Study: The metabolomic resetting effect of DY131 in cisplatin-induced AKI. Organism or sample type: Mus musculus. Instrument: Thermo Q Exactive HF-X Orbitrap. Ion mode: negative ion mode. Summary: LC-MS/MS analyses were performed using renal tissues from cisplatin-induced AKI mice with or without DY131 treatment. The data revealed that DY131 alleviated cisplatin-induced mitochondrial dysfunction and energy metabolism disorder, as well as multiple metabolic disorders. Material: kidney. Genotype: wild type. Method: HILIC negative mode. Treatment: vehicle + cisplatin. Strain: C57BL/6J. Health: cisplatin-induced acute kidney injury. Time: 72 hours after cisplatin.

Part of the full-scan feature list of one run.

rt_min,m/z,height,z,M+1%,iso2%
7.98,316.868,2.3e4,-,-,-
8.00,334.880,7.9e4,-,-,-
8.00,320.989,7.5e4,-,-,-
8.00,85.003,6.5e4,-,-,-
8.02,132.029,1.4e5,-,-,-
8.02,204.014,1.3e5,-,-,-
8.02,157.122,6.0e4,-,-,-
8.02,205.034,4.2e4,-,-,-
8.03,264.942,2.4e5,-,-,-
8.03,438.020,2.0e5,-,-,-
8.03,360.035,9.5e4,-,-,-
8.03,282.952,7.9e4,-,-,-
8.03,384.034,7.7e4,-,-,-
8.03,164.034,2.0e4,-,-,-
8.05,361.066,3.2e4,-,-,-
8.05,173.081,2.9e4,-,-,-
8.05,168.102,2.8e4,-,-,-
8.06,322.957,2.0e5,-,-,-
8.06,281.031,1.2e5,-,-,-
8.06,217.988,5.0e4,-,-,-
8.08,254.900,1.9e5,-,-,-
8.08,232.952,1.2e5,-,-,-
8.08,292.947,8.4e4,-,-,-
8.08,259.970,7.2e4,-,-,-
8.08,224.980,7.1e4,-,-,-
8.08,289.033,6.8e4,-,-,-
8.08,244.970,6.1e4,-,-,-
8.08,370.924,5.7e4,-,-,-
8.08,222.014,4.3e4,-,-,-
8.08,268.971,3.9e4,-,-,-
8.08,219.977,3.6e4,-,-,-
8.09,114.055,5.2e4,-,-,-
8.11,337.055,6.9e4,-,-,-
8.11,214.941,5.1e4,-,-,-
8.11,467.151,2.8e4,-,-,-
8.11,357.947,2.2e4,-,-,-
8.12,233.957,1.8e5,-,-,-
8.12,211.001,8.7e4,-,-,-
8.12,303.130,6.3e4,-,-,-
8.12,233.154,2.9e4,-,-,-
8.14,261.073,5.9e4,-,-,-
8.14,266.053,5.6e4,-,-,-
8.14,644.145,4.6e4,-,-,-
8.16,290.099,1.2e5,-,-,-
8.16,276.951,2.6e4,-,-,-
8.16,324.973,2.0e4,-,-,-
8.17,462.065,2.5e5,-,-,-
8.17,577.010,7.9e4,-,-,-
8.17,334.880,3.9e4,-,-,-
8.17,263.967,2.3e4,-,-,-
8.19,254.913,9.2e4,-,-,-
8.19,306.962,7.5e4,-,-,-
8.19,337.008,3.8e4,-,-,-
8.19,282.251,1.9e4,-,-,-
8.20,350.951,1.8e5,-,-,-
8.20,292.994,8.2e4,-,-,-
8.20,403.147,7.4e4,-,-,-
8.20,402.995,6.7e4,-,-,-
8.20,423.022,5.7e4,-,-,-
8.22,218.946,1.8e5,-,-,-
8.22,441.032,1.6e5,-,-,-
8.22,439.017,3.4e4,-,-,-
8.23,258.001,4.8e4,-,-,-
8.23,114.018,4.5e4,-,-,-
8.25,368.059,1.8e5,1,16,9
8.25,398.053,7.0e4,-,-,-
8.25,380.015,4.8e4,-,-,-
8.26,280.035,2.5e5,-,-,-
8.26,323.077,3.8e4,-,-,-
8.26,274.140,3.6e4,-,-,-
8.26,396.994,3.6e4,-,-,-
8.26,102.018,3.5e4,-,-,-
8.26,159.065,3.3e4,-,-,-
8.26,418.039,2.5e4,-,-,-
8.26,192.022,2.4e4,-,-,-
8.26,190.035,2.3e4,-,-,-
8.26,250.144,2.1e4,-,-,-
8.26,159.964,2.1e4,-,-,-
8.26,209.975,1.3e4,-,-,-
8.28,400.028,1.3e5,-,-,-
8.28,122.984,1.3e5,-,-,-
8.28,176.034,4.2e4,-,-,-
8.28,646.168,2.8e4,-,-,-
8.28,415.989,2.5e4,-,-,-
8.28,744.144,2.3e4,-,-,-
8.28,463.102,1.9e4,-,-,-
8.28,561.078,1.9e4,-,-,-
8.30,202.026,1.8e4,-,-,-
8.31,160.910,2.4e4,-,-,-
8.31,287.953,2.1e4,-,-,-
8.31,198.982,2.0e4,-,-,-
8.31,659.055,1.8e4,-,-,-
8.31,583.060,1.2e4,-,-,-
8.33,189.003,6.2e4,-,-,-
8.33,336.062,3.9e4,-,-,-
8.33,86.023,1.9e4,-,-,-
8.34,259.022,1.5e5,-,-,-
8.34,402.994,3.8e4,-,-,-
8.34,378.012,2.3e4,-,-,-
8.34,475.988,1.6e4,-,-,-
